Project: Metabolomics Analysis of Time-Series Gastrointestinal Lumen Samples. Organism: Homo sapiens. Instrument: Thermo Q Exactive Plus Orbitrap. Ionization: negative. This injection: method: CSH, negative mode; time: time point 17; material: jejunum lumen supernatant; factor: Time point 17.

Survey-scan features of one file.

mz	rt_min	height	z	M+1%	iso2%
486.8989	10.89	1.5e5	-	-	-
820.6397	10.89	1.5e5	-	-	-
396.9704	10.89	8.6e4	-	-	-
135.0343	10.90	2.3e5	-	-	-
118.9679	10.90	2.1e5	-	-	-
292.8906	10.90	1.7e5	-	-	-
483.3261	10.90	1.5e5	-	-	-
404.8960	10.90	1.4e5	-	-	-
495.0044	10.90	1.3e5	-	-	-
217.0380	10.90	1.3e5	-	-	-
445.3525	10.90	7.6e4	-	-	-
414.9973	10.91	1.8e5	-	-	-
272.0951	10.91	1.4e5	-	-	-
233.9230	10.91	1.4e5	-	-	-
933.7243	10.91	1.4e5	1	43	-
246.9801	10.91	1.4e5	-	-	-
336.9631	10.92	2.9e5	-	-	-
140.9860	10.92	2.9e5	-	-	-
212.0472	10.92	2.3e5	-	-	-
440.9475	10.92	2.0e5	-	-	-
235.9784	10.92	8.0e4	-	-	-
116.9709	10.93	4.5e5	-	-	-
256.9563	10.93	1.5e5	-	-	-
334.9495	10.93	1.4e5	-	-	-
470.0309	10.93	8.0e4	-	-	-
141.0092	10.93	3.1e5	-	-	-
129.0541	10.93	1.5e5	-	-	-
232.9781	10.94	1.8e5	-	-	-
256.0820	10.95	1.5e5	-	-	-
262.9263	10.95	1.2e5	-	-	-
140.9997	10.96	7.9e5	-	-	-
143.0196	10.96	3.5e5	-	-	-
135.0344	10.96	2.6e5	-	-	-
137.0259	10.96	2.4e5	-	-	-
146.0232	10.96	8.3e4	-	-	-
194.9874	10.97	2.1e5	-	-	-
240.9445	10.97	2.0e5	-	-	-
213.0227	10.97	1.5e5	-	-	-
159.9774	10.97	1.3e5	-	-	-
215.0809	10.97	8.5e4	-	-	-
302.0876	10.97	8.3e4	-	-	-
212.0959	10.98	2.9e5	-	-	-
186.1123	10.98	2.0e5	-	-	-
465.3242	10.98	1.8e5	-	-	-
212.1031	10.98	1.6e5	-	-	-
494.9194	10.98	1.4e5	-	-	-
379.2674	10.98	3.1e5	-	-	-
212.9262	10.98	2.4e5	-	-	-
211.2264	10.98	2.3e5	-	-	-
705.5508	10.98	1.6e5	-	-	-
445.3526	10.98	1.6e5	-	-	-
235.9784	10.98	1.2e5	-	-	-
455.2490	10.98	8.0e4	-	-	-
198.9742	10.98	7.6e4	-	-	-
418.9116	10.99	1.8e5	-	-	-
126.0908	11.00	1.8e5	-	-	-
316.9769	11.00	1.7e5	-	-	-
468.9686	11.00	7.8e4	-	-	-
140.9844	11.01	3.6e5	-	-	-
310.9011	11.01	1.4e5	-	-	-
374.8934	11.01	8.2e4	-	-	-
266.9623	11.02	1.5e5	-	-	-
337.2350	11.02	1.4e5	-	-	-
143.9899	11.02	1.4e5	-	-	-
359.0301	11.02	1.4e5	-	-	-
138.0181	11.02	7.8e4	-	-	-
128.0031	11.03	2.3e5	-	-	-
220.9948	11.03	2.1e5	-	-	-
210.9306	11.03	1.4e5	-	-	-
226.0533	11.04	8.3e4	-	-	-
141.0467	11.04	3.3e5	-	-	-
137.0260	11.04	2.2e5	-	-	-
141.0094	11.05	3.0e5	-	-	-
135.0344	11.05	2.9e5	-	-	-
163.1114	11.05	2.6e5	-	-	-
439.2823	11.05	2.1e5	-	-	-
893.6797	11.05	7.5e4	-	-	-
332.9945	11.07	1.8e5	-	-	-
405.3029	11.07	1.7e5	-	-	-
396.9700	11.07	1.2e5	-	-	-
470.2667	11.07	8.5e4	-	-	-
619.4601	11.07	2.0e5	-	-	-
933.7236	11.07	1.7e5	-	-	-
265.1470	11.07	1.5e5	-	-	-
359.1522	11.08	1.8e5	-	-	-
934.7266	11.08	1.7e5	-	-	-
297.1520	11.08	1.6e5	-	-	-
400.9814	11.08	1.3e5	-	-	-
160.9723	11.08	1.3e5	-	-	-
416.9525	11.08	8.5e4	-	-	-
819.6379	11.09	2.5e5	1	73	-
286.1106	11.09	2.4e5	-	-	-
116.9269	11.09	2.1e5	-	-	-
256.0819	11.09	2.0e5	-	-	-
394.2864	11.09	1.8e5	-	-	-
332.2695	11.09	7.8e4	-	-	-
344.1344	11.10	3.8e5	-	-	-
891.6771	11.10	3.2e5	1	65	-
363.2562	11.10	1.6e5	-	-	-
156.9795	11.10	1.6e5	-	-	-
777.5905	11.10	1.4e5	1	43	-
434.9794	11.10	1.4e5	-	-	-
831.6572	11.10	1.3e5	-	-	-
522.9507	11.10	8.7e4	-	-	-
508.3485	11.10	8.6e4	-	-	-
238.9678	11.10	8.5e4	-	-	-
212.0959	11.10	2.5e5	-	-	-
450.3134	11.10	2.4e5	-	-	-
226.0896	11.10	2.3e5	-	-	-
272.0950	11.10	1.7e5	-	-	-
486.8987	11.10	7.9e4	-	-	-
212.1344	11.11	6.0e5	-	-	-
139.0055	11.12	5.3e5	-	-	-
284.2668	11.12	2.2e5	-	-	-
157.0855	11.12	2.1e5	-	-	-
141.0097	11.13	2.7e5	-	-	-
115.9191	11.13	1.8e5	-	-	-
310.9011	11.13	8.4e4	-	-	-
215.0811	11.13	8.0e4	-	-	-
218.0053	11.14	4.7e5	-	-	-
359.0302	11.14	8.2e4	-	-	-
223.0252	11.15	8.0e4	-	-	-
444.9833	11.16	1.4e5	-	-	-
352.9768	11.16	1.3e5	-	-	-
172.0965	11.16	8.0e4	-	-	-
304.2085	11.16	7.6e4	-	-	-
212.1339	11.18	8.1e5	-	-	-
140.9851	11.18	3.6e5	-	-	-
135.0344	11.18	2.3e5	-	-	-
417.3210	11.18	7.7e4	-	-	-
212.0485	11.20	1.3e5	-	-	-
777.5898	11.20	1.2e5	-	-	-
198.9742	11.20	1.3e5	-	-	-
363.2561	11.20	1.3e5	-	-	-
226.0535	11.20	1.2e5	-	-	-
522.9510	11.20	8.1e4	-	-	-
262.0201	11.21	2.2e5	-	-	-
208.9334	11.21	1.7e5	-	-	-
280.9776	11.22	2.4e5	-	-	-
246.9801	11.22	1.5e5	-	-	-
274.9709	11.22	1.3e5	-	-	-
495.0048	11.22	1.3e5	-	-	-
300.1253	11.22	8.4e4	-	-	-
212.0208	11.22	7.7e5	-	-	-
140.9860	11.22	2.7e5	-	-	-
215.0087	11.22	1.7e5	-	-	-
332.2697	11.23	8.2e4	-	-	-
173.1168	11.23	8.2e4	-	-	-
373.0456	11.24	2.3e5	-	-	-
530.9981	11.24	1.3e5	-	-	-
493.3583	11.24	7.8e4	-	-	-
171.1376	11.25	2.0e5	-	-	-
302.0875	11.25	1.3e5	-	-	-
215.0808	11.25	1.1e5	-	-	-
137.0260	11.26	2.2e5	-	-	-
156.9796	11.26	1.6e5	-	-	-
240.1048	11.26	7.6e4	-	-	-
143.1062	11.27	6.1e5	-	-	-
212.0509	11.27	1.7e5	-	-	-
286.9108	11.28	8.3e4	-	-	-
141.0215	11.29	3.4e5	-	-	-
212.0432	11.29	1.2e5	-	-	-
213.0147	11.29	1.0e5	-	-	-
468.9685	11.30	1.4e5	-	-	-
455.0486	11.30	7.9e4	-	-	-
820.6413	11.31	7.6e4	-	-	-
156.9425	11.31	7.6e4	-	-	-
316.9768	11.32	1.3e5	-	-	-
374.0128	11.32	2.6e5	-	-	-
212.9266	11.32	2.5e5	-	-	-
141.0093	11.33	2.9e5	-	-	-
135.0343	11.33	2.9e5	-	-	-
211.2256	11.33	2.6e5	-	-	-
212.0499	11.33	2.2e5	-	-	-
262.9264	11.33	1.3e5	-	-	-
148.1117	11.34	1.9e5	-	-	-
409.2902	11.34	1.3e5	-	-	-
225.1096	11.34	7.6e4	-	-	-
143.0196	11.35	4.1e5	-	-	-
210.9306	11.35	7.8e4	-	-	-
118.0282	11.35	2.4e5	-	-	-
388.9577	11.35	8.0e4	-	-	-
238.9678	11.35	7.7e4	-	-	-
277.0272	11.36	1.6e5	-	-	-
215.0034	11.37	4.6e5	-	-	-
398.9859	11.37	2.6e5	-	-	-
316.9835	11.37	1.9e5	-	-	-
482.9842	11.37	1.7e5	-	-	-
143.9899	11.37	1.6e5	-	-	-
413.0018	11.38	3.7e5	-	-	-
262.0201	11.38	2.3e5	-	-	-
470.0305	11.38	1.6e5	-	-	-
456.0157	11.38	1.4e5	-	-	-
384.9699	11.38	1.3e5	-	-	-
508.3734	11.38	1.3e5	-	-	-
220.0189	11.38	1.3e5	-	-	-
509.0199	11.38	8.4e4	-	-	-
483.3264	11.38	1.5e5	-	-	-
141.0473	11.39	3.2e5	-	-	-
494.9192	11.39	1.7e5	-	-	-
1001.8039	11.39	1.4e5	-	-	-
245.0671	11.39	8.3e4	-	-	-
417.3208	11.39	8.1e4	-	-	-
373.3129	11.39	7.8e4	-	-	-
404.9504	11.39	7.7e4	-	-	-
240.1049	11.39	7.5e4	-	-	-
337.2351	11.40	1.6e5	-	-	-
403.3055	11.40	7.9e4	-	-	-
212.0516	11.41	2.3e5	-	-	-
409.2435	11.41	1.7e5	-	-	-
274.1803	11.41	1.4e5	-	-	-
320.9702	11.41	8.1e4	-	-	-
391.1449	11.41	7.8e4	-	-	-
450.3136	11.42	2.4e5	-	-	-
819.6377	11.42	2.0e5	-	-	-
300.0084	11.42	2.0e5	-	-	-
777.5908	11.42	1.6e5	-	-	-
466.9719	11.42	8.5e4	-	-	-
137.0260	11.42	2.4e5	-	-	-
171.1376	11.42	2.3e5	-	-	-
256.0820	11.42	2.1e5	-	-	-
482.3317	11.42	1.6e5	-	-	-
306.9545	11.42	8.5e4	-	-	-
213.0143	11.42	7.8e4	-	-	-
140.9997	11.43	8.2e5	-	-	-
212.0550	11.43	3.9e5	-	-	-
379.2790	11.43	7.9e4	-	-	-
116.9709	11.45	4.8e5	-	-	-
141.0091	11.45	3.3e5	-	-	-
141.0241	11.45	1.3e5	-	-	-
235.9784	11.45	8.4e4	-	-	-
366.9923	11.46	3.8e5	-	-	-
619.4601	11.46	2.1e5	-	-	-
558.3275	11.46	7.5e4	-	-	-
933.7247	11.47	2.2e5	1	80	-
359.1519	11.47	1.9e5	-	-	-
891.6768	11.47	1.4e5	-	-	-
141.0517	11.48	4.6e5	-	-	-
388.0284	11.48	3.1e5	-	-	-
352.9768	11.48	1.5e5	-	-	-
429.0126	11.48	1.5e5	-	-	-
262.9264	11.48	8.5e4	-	-	-
278.9381	11.48	8.3e4	-	-	-
212.9264	11.48	2.6e5	-	-	-
118.9680	11.48	2.4e5	-	-	-
404.9501	11.48	1.5e5	-	-	-
455.0488	11.48	8.8e4	-	-	-
143.0697	11.48	8.2e4	-	-	-
341.1265	11.48	7.9e4	-	-	-
212.1026	11.49	1.9e5	-	-	-
330.9989	11.50	5.2e5	-	-	-
414.9974	11.50	1.7e5	-	-	-
232.9783	11.50	1.6e5	-	-	-
396.9701	11.50	1.2e5	-	-	-
217.0379	11.51	1.4e5	-	-	-
322.9474	11.51	8.4e4	-	-	-
126.9963	11.51	7.6e4	-	-	-
426.9319	11.52	2.5e5	-	-	-
140.9844	11.52	4.0e5	-	-	-
537.0149	11.52	3.1e5	-	-	-
412.9166	11.52	8.7e4	-	-	-
345.0508	11.52	7.7e4	-	-	-
430.9676	11.53	1.7e5	-	-	-
347.0100	11.54	1.9e5	-	-	-
497.0005	11.55	2.7e5	-	-	-
500.9147	11.55	1.4e5	-	-	-
508.9835	11.55	1.9e5	-	-	-
416.9523	11.55	1.4e5	-	-	-
248.9960	11.56	1.6e5	-	-	-
364.9774	11.56	8.2e4	-	-	-
352.9768	11.56	8.1e4	-	-	-
316.9833	11.57	2.2e5	-	-	-
373.0456	11.58	2.3e5	-	-	-
181.0080	11.58	2.1e5	-	-	-
212.0993	11.58	2.0e5	-	-	-
362.9807	11.58	3.0e5	-	-	-
212.0516	11.58	2.1e5	-	-	-
277.0274	11.58	1.5e5	-	-	-
233.9230	11.58	1.4e5	-	-	-
579.0037	11.58	8.7e4	-	-	-
310.9012	11.58	7.6e4	-	-	-
141.0474	11.59	2.9e5	-	-	-
266.9621	11.60	1.5e5	-	-	-
137.0259	11.61	2.0e5	-	-	-
135.0343	11.61	2.3e5	-	-	-
127.0360	11.62	1.4e5	-	-	-
382.0111	11.62	1.4e5	-	-	-
157.0104	11.62	1.3e5	-	-	-
211.2263	11.63	2.3e5	-	-	-
292.0100	11.63	1.8e5	-	-	-
418.9117	11.63	1.4e5	-	-	-
522.9509	11.63	1.4e5	-	-	-
509.0199	11.63	1.3e5	-	-	-
455.0123	11.64	7.6e5	-	-	-
305.0585	11.64	6.1e5	-	-	-
495.0045	11.64	1.8e5	-	-	-
444.9835	11.64	1.4e5	-	-	-
198.9743	11.64	8.0e4	-	-	-
364.9775	11.64	8.0e4	-	-	-
469.0275	11.65	8.4e5	1	10	-
345.0145	11.65	4.8e5	-	-	-
463.0110	11.65	3.5e5	-	-	-
427.0172	11.65	3.2e5	-	-	-
445.2203	11.65	2.7e5	-	-	-
387.0615	11.65	2.6e5	-	-	-
440.9478	11.65	2.5e5	-	-	-
344.9293	11.65	2.2e5	-	-	-
137.0260	11.65	2.0e5	-	-	-
564.9874	11.65	1.5e5	-	-	-
232.9783	11.65	1.4e5	-	-	-
334.1057	11.65	1.2e5	-	-	-
328.9833	11.65	8.5e4	-	-	-
530.9980	11.65	7.8e4	-	-	-
381.0080	11.66	6.7e5	-	-	-
440.9965	11.66	5.9e5	-	-	-
418.9661	11.66	1.8e5	-	-	-
142.0219	11.66	9.7e4	-	-	-
215.0811	11.66	8.1e4	-	-	-
176.9823	11.67	2.1e5	-	-	-
159.9741	11.67	3.4e5	-	-	-
469.0647	11.67	1.6e5	-	-	-
132.0551	11.67	8.2e4	-	-	-
141.0101	11.69	2.9e5	-	-	-
316.9773	11.70	1.8e5	-	-	-
480.9883	11.70	1.6e5	-	-	-
511.0156	11.70	1.5e5	-	-	-
481.3290	11.71	4.5e5	-	-	-
368.2458	11.71	3.8e5	-	-	-
311.1678	11.71	3.7e5	-	-	-
263.0118	11.71	2.6e5	-	-	-
522.9995	11.71	2.9e5	-	-	-
933.7246	11.71	2.7e5	-	-	-
508.9353	11.71	2.3e5	-	-	-
497.0002	11.71	2.2e5	-	-	-
1002.8062	11.71	2.1e5	-	-	-
297.1521	11.71	1.9e5	-	-	-
409.2436	11.71	1.4e5	-	-	-
304.2110	11.72	1.9e5	-	-	-
483.3261	11.72	1.9e5	-	-	-
325.1832	11.73	3.3e5	-	-	-
551.0307	11.73	2.8e5	-	-	-
1001.8041	11.73	1.8e5	-	-	-
384.9700	11.73	1.5e5	-	-	-
192.9572	11.73	9.0e4	-	-	-
449.3111	11.74	8.1e5	1	30	-
369.2395	11.74	7.3e5	1	22	-
379.2667	11.74	4.0e5	-	-	-
348.9649	11.74	2.8e5	-	-	-
672.4132	11.74	1.9e5	-	-	-
240.9444	11.74	1.7e5	-	-	-
403.3056	11.74	1.6e5	-	-	-
196.0237	11.74	1.5e5	-	-	-
269.2477	11.74	9.3e4	-	-	-
255.1527	11.74	9.0e4	-	-	-
256.9561	11.74	8.4e4	-	-	-
139.0055	11.74	4.9e5	-	-	-
469.2644	11.74	4.4e5	-	-	-
420.3217	11.74	3.6e5	-	-	-
705.5510	11.74	2.1e5	-	-	-
173.9560	11.74	2.0e5	-	-	-
558.3270	11.74	1.8e5	-	-	-
417.3030	11.74	1.8e5	-	-	-
412.9163	11.74	9.7e4	-	-	-
230.0479	11.75	5.8e5	-	-	-
306.0256	11.75	4.7e5	-	-	-
291.0429	11.75	4.0e5	-	-	-
448.9953	11.75	2.5e5	-	-	-
417.3209	11.75	2.0e5	-	-	-
240.1049	11.75	1.8e5	-	-	-
142.0219	11.75	9.1e4	-	-	-
316.1030	11.76	5.7e5	-	-	-
212.0960	11.76	2.8e5	-	-	-
185.0457	11.76	8.5e4	-	-	-
241.2161	11.76	7.9e4	-	-	-
135.0343	11.77	2.7e5	-	-	-
300.1253	11.77	2.5e5	-	-	-
272.0951	11.77	2.0e5	-	-	-
246.0605	11.77	8.2e4	-	-	-
224.0222	11.77	3.3e5	-	-	-
391.1496	11.77	1.5e5	-	-	-
359.0302	11.77	9.0e4	-	-	-
234.9810	11.77	8.5e4	-	-	-
276.9907	11.78	7.8e5	-	-	-
236.9703	11.78	5.0e5	-	-	-
341.1264	11.78	1.9e5	-	-	-
233.1538	11.78	9.9e4	-	-	-
262.9753	11.79	2.9e5	-	-	-
231.9776	11.79	9.5e4	-	-	-
454.9527	11.79	8.4e4	-	-	-
269.0875	11.80	4.4e5	-	-	-
426.9809	11.80	3.2e5	-	-	-
352.2117	11.80	2.3e5	-	-	-
201.0242	11.80	2.2e5	-	-	-
468.9685	11.80	1.8e5	-	-	-
221.1535	11.80	1.5e5	-	-	-
292.1908	11.80	9.3e4	-	-	-
360.1463	11.80	8.6e4	-	-	-
480.9866	11.80	8.0e4	-	-	-
143.0697	11.80	7.7e4	-	-	-
140.9996	11.81	8.5e5	-	-	-
